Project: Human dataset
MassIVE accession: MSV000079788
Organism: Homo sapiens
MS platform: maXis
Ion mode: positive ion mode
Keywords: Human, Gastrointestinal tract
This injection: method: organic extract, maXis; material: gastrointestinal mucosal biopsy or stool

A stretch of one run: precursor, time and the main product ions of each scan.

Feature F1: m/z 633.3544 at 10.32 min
138.0519 12
186.0792 14
189.0070 9
189.1666 9
203.0597 8
204.0912 17
264.2683 12
277.1840 10
297.1292 12
337.0215 41
393.0873 54
450.7877 28
469.1066 10
525.1812 43
542.3071 11
569.7847 10
581.2427 100
633.3603 13

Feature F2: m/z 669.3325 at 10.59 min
181.0269 42
184.0783 22
227.0431 20
283.1129 14
301.1568 24
302.1663 13
354.1971 11
359.1433 16
369.1843 100
370.1817 18
383.2061 12
557.2052 37
558.1964 12
558.2203 13
613.2708 87
614.2764 40
615.2852 17
669.3316 75

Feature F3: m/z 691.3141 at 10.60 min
153.0539 5
184.0700 10
278.0896 8
298.8954 5
313.2040 4
338.1463 5
342.3054 5
355.2503 6
372.0696 4
409.1743 5
522.2414 6
559.2172 5
573.7446 5
588.6755 5
602.0464 6
630.9645 5
689.3404 4
691.3138 100

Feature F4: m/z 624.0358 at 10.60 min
393.9702 4
455.9884 3
475.9953 4
477.9917 5
540.0064 14
558.0190 5
622.0309 100
624.0351 4

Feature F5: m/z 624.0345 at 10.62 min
475.9939 4
477.9899 6
540.0055 12
558.0184 4
622.0305 100

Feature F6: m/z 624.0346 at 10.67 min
393.9723 5
455.9876 3
475.9958 4
477.9910 7
540.0077 16
558.0188 6
622.0320 100
624.0371 3

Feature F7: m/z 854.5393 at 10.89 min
125.0000 5
138.9209 5
184.0733 100
185.0814 8
189.0094 6
222.0827 8
282.2762 5
295.1115 6
329.0112 6
341.1245 13
342.0357 6
352.1864 6
366.2085 5
426.8481 6
578.3666 16
650.4829 5
705.2407 5
738.4528 6

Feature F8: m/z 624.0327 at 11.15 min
477.9886 6
540.0054 16
558.0162 5
622.0301 100
624.0322 4

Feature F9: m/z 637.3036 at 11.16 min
83.0632 12
115.0497 9
125.0053 11
159.0760 9
184.0717 21
224.1259 10
287.1424 11
295.1196 9
303.8701 12
360.3130 9
377.3160 9
392.1570 11
417.8996 9
449.1435 51
528.8470 11
581.2408 13
582.2341 16
637.3049 100

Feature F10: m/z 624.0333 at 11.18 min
393.9698 4
455.9860 4
475.9948 6
477.9882 7
540.0056 15
558.0170 5
622.0298 100
624.0308 3

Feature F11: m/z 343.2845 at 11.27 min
124.9995 15
126.0015 6
184.0721 100
184.1406 8
184.2253 5
185.0735 8
202.8974 8
216.9759 6
225.0916 8
226.1349 7
236.1035 8
236.8962 7
236.9851 6
251.1588 6
264.2671 83
265.2679 12
266.2626 8
304.9005 7

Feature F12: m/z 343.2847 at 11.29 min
98.9838 18
109.0960 6
110.0940 5
124.9989 39
137.8929 7
138.1244 6
167.0359 6
184.0726 100
186.0767 6
222.2315 8
231.0970 5
256.2694 7
262.2479 6
264.2662 82
265.2719 18
266.9615 7
278.1450 7
331.3000 6

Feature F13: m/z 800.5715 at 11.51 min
121.9555 5
137.1322 6
184.0729 100
184.2218 5
185.0774 8
186.0788 7
202.1131 5
251.0073 6
284.0030 8
328.2643 5
329.1013 5
387.2911 11
510.9676 5
535.1901 5
661.6035 6
682.4738 5
784.5786 7
800.5682 12

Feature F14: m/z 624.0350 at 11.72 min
393.9696 4
477.9885 4
540.0045 12
558.0160 4
622.0288 100
624.0340 4

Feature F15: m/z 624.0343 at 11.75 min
331.9523 3
393.9699 4
413.9762 4
455.9857 3
475.9926 5
477.9902 5
540.0036 14
558.0147 6
622.0297 100
624.0364 3

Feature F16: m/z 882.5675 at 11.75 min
184.0729 100
185.0777 17
194.9377 7
222.0878 6
240.1022 7
282.9955 7
307.2790 6
318.1180 7
323.1104 7
354.1295 12
424.2534 11
473.3446 6
592.3978 7
614.8004 7
678.4568 7
725.5422 8
753.5490 6
811.5112 7

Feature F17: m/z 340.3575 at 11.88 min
111.0592 8
114.0913 4
116.1069 7
126.0848 4
128.1108 11
173.1751 4
186.1888 5
191.1805 6
198.0629 4
201.8480 5
202.1308 4
214.2110 4
231.0465 5
242.1395 4
254.8696 4
284.1426 4
297.1570 5
340.3574 100

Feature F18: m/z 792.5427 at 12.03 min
107.9685 10
135.1218 10
149.1366 10
184.0741 100
185.0790 13
249.2594 12
267.2779 10
339.2818 10
351.6845 11
352.2483 16
393.3042 10
449.3772 11
493.3872 38
578.6795 10
605.5505 28
606.5488 23
607.5531 10
634.4035 11

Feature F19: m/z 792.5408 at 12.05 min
123.1219 18
141.1349 12
165.0388 12
184.0728 100
185.0774 14
308.3028 13
339.2881 20
352.1452 16
382.3015 13
395.3173 19
451.3706 13
493.3827 23
535.4340 29
536.4401 15
551.4317 13
605.5533 47
649.5308 14
658.4525 13

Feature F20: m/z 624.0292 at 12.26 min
331.9518 3
393.9673 4
455.9855 4
475.9922 5
477.9877 6
540.0029 17
541.0079 3
558.0153 5
622.0280 100

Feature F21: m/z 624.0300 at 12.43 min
393.9709 4
455.9863 4
475.9910 6
477.9859 5
540.0055 15
558.0151 7
622.0282 100

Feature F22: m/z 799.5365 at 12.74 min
146.9832 10
163.0210 8
184.0723 100
185.0784 12
195.0546 9
339.9594 8
443.2570 14
478.3295 9
502.3303 32
503.3323 8
504.3363 19
505.3315 9
575.4915 11
601.5230 15
624.4976 9
685.4723 9
718.0837 8
737.4484 9

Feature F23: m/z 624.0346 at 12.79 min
393.9703 6
455.9876 4
475.9966 3
477.9902 8
540.0060 16
558.0174 6
622.0311 100

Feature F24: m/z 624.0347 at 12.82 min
393.9735 3
415.9731 4
455.9854 3
477.9883 5
540.0056 15
541.0056 3
558.0164 4
622.0300 100
624.0391 4

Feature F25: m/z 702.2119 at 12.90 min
149.0472 26
223.0616 56
225.0426 24
266.9996 47
281.0507 18
285.0104 30
299.0607 22
300.0656 18
337.2728 27
341.0121 25
342.0108 43
355.0676 100
356.0725 35
357.0648 44
359.0276 47
371.1036 28
699.5183 30
700.5215 30

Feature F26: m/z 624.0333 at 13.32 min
477.9878 6
540.0094 11
558.0165 6
622.0314 100
624.0374 4

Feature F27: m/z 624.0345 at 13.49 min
393.9685 3
455.9853 4
477.9911 8
540.0055 16
558.0173 4
622.0312 100

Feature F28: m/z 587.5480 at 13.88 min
107.9704 4
198.9934 4
216.9266 3
250.1758 4
282.8183 4
292.0393 3
301.0871 5
330.9492 4
373.9711 3
388.1275 3
455.0241 4
519.2520 4
543.1807 3
545.2095 3
569.5703 3
585.1718 3
585.7206 4
587.5488 100

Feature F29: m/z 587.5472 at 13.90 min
158.9645 4
217.0087 5
219.1777 3
221.0290 4
241.9996 3
281.2976 3
283.8066 4
284.8234 3
293.9300 3
299.1908 3
311.9332 4
329.1631 3
350.8968 4
380.7371 3
519.2703 4
581.0458 3
585.4533 4
587.5474 100

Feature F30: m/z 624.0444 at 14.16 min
269.9388 3
393.9721 5
413.9915 4
415.9727 4
475.9989 5
477.9937 5
494.0049 4
540.0120 11
541.0150 4
558.0191 7
622.0347 100
